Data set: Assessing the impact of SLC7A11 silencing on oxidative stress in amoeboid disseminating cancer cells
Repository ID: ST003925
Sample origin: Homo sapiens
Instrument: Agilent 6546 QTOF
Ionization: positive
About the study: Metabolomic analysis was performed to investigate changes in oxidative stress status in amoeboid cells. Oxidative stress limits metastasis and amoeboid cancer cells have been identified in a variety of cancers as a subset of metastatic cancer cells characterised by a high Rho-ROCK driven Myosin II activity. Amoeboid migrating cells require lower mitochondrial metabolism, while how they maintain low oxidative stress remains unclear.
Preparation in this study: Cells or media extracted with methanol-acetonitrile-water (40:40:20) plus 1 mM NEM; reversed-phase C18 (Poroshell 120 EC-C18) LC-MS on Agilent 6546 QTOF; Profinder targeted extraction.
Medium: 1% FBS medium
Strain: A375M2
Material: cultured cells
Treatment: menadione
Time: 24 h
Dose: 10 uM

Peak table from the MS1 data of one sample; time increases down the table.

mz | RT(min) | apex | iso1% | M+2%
153.101 | 7.84 | 1.0e4 | - | -
279.072 | 7.84 | 9.3e3 | - | -
176.090 | 7.84 | 6.8e3 | - | -
519.172 | 7.84 | 6.3e3 | - | -
456.824 | 7.84 | 5.6e3 | - | -
266.111 | 7.86 | 1.3e4 | - | -
444.141 | 7.86 | 9.7e3 | - | -
131.056 | 7.86 | 9.2e3 | - | -
336.150 | 7.86 | 8.8e3 | 20 | -
165.030 | 7.86 | 8.5e3 | - | -
429.231 | 7.86 | 6.1e3 | - | -
250.036 | 7.86 | 5.6e3 | - | -
434.842 | 7.87 | 9.4e3 | - | -
104.048 | 7.87 | 8.6e3 | - | -
364.017 | 7.87 | 7.9e3 | - | -
234.059 | 7.87 | 6.2e3 | - | -
412.859 | 7.89 | 2.1e4 | - | -
487.143 | 7.89 | 1.4e4 | 23 | -
242.915 | 7.89 | 1.1e4 | - | -
417.941 | 7.89 | 9.4e3 | - | -
545.949 | 7.89 | 6.0e3 | - | -
188.066 | 7.91 | 2.7e4 | 19 | -
200.090 | 7.91 | 2.4e4 | - | -
401.975 | 7.91 | 1.6e4 | 17 | -
112.111 | 7.91 | 1.6e4 | - | -
204.032 | 7.91 | 1.5e4 | - | -
101.038 | 7.91 | 9.1e3 | - | -
469.005 | 7.91 | 8.9e3 | - | -
449.220 | 7.91 | 7.5e3 | - | -
321.225 | 7.91 | 7.4e3 | - | -
282.891 | 7.91 | 6.2e3 | - | -
331.163 | 7.91 | 6.2e3 | - | -
610.803 | 7.91 | 6.0e3 | - | -
588.822 | 7.91 | 6.0e3 | - | -
357.974 | 7.91 | 5.8e3 | - | -
423.957 | 7.91 | 5.7e3 | - | -
610.387 | 7.91 | 5.6e3 | 42 | -
210.048 | 7.92 | 1.9e4 | - | -
369.109 | 7.92 | 1.0e4 | 23 | -
289.685 | 7.92 | 1.0e4 | - | -
471.202 | 7.92 | 7.7e3 | - | -
577.938 | 7.92 | 6.0e3 | - | -
385.998 | 7.92 | 5.9e3 | - | -
281.122 | 7.92 | 5.7e3 | - | -
106.064 | 7.92 | 5.7e3 | - | -
149.058 | 7.94 | 3.4e4 | - | -
117.056 | 7.94 | 9.5e3 | - | -
407.163 | 7.94 | 7.3e3 | - | -
262.114 | 7.94 | 6.9e3 | - | -
148.074 | 7.94 | 6.2e3 | - | -
423.140 | 7.96 | 1.7e4 | - | -
505.170 | 7.96 | 8.2e3 | - | -
160.095 | 7.96 | 7.5e3 | - | -
374.914 | 7.96 | 6.5e3 | - | -
453.279 | 7.96 | 6.2e3 | - | -
483.188 | 7.97 | 3.1e4 | 25 | -
441.329 | 7.97 | 2.5e4 | 34 | -
418.048 | 7.97 | 1.4e4 | 29 | -
631.968 | 7.97 | 1.4e4 | 17 | -
440.040 | 7.97 | 1.3e4 | 17 | -
185.098 | 7.97 | 1.2e4 | - | -
675.112 | 7.97 | 1.1e4 | - | -
116.033 | 7.97 | 1.0e4 | - | -
462.022 | 7.97 | 1.0e4 | - | -
256.152 | 7.97 | 7.1e3 | - | -
691.080 | 7.97 | 6.9e3 | - | -
418.059 | 7.97 | 6.7e3 | - | -
124.074 | 7.99 | 2.8e4 | - | -
456.007 | 7.99 | 2.7e4 | 16 | -
653.135 | 7.99 | 1.8e4 | - | -
174.147 | 7.99 | 1.3e4 | - | -
499.154 | 7.99 | 1.0e4 | - | -
653.950 | 7.99 | 8.2e3 | - | -
126.935 | 7.99 | 8.1e3 | - | -
867.044 | 7.99 | 7.7e3 | - | -
153.051 | 7.99 | 6.9e3 | - | -
341.910 | 7.99 | 6.4e3 | - | -
471.973 | 8.01 | 1.7e4 | 16 | -
261.088 | 8.01 | 9.3e3 | - | -
360.137 | 8.01 | 9.1e3 | - | -
477.989 | 8.01 | 8.1e3 | - | -
647.934 | 8.01 | 7.9e3 | - | -
110.974 | 8.01 | 7.3e3 | - | -
326.049 | 8.01 | 6.9e3 | - | -
299.059 | 8.01 | 6.7e3 | - | -
512.151 | 8.01 | 6.5e3 | - | -
362.215 | 8.01 | 5.7e3 | - | -
128.001 | 8.02 | 2.9e4 | - | -
609.988 | 8.02 | 1.5e4 | - | -
465.125 | 8.02 | 1.1e4 | 27 | -
129.138 | 8.02 | 1.1e4 | - | -
214.926 | 8.02 | 1.0e4 | - | -
328.268 | 8.02 | 1.0e4 | - | -
200.057 | 8.02 | 8.9e3 | - | -
769.532 | 8.02 | 7.7e3 | - | -
136.074 | 8.02 | 6.5e3 | - | -
156.100 | 8.02 | 6.5e3 | - | -
155.996 | 8.02 | 5.9e3 | - | -
420.039 | 8.02 | 5.8e3 | - | -
150.021 | 8.02 | 5.8e3 | - | -
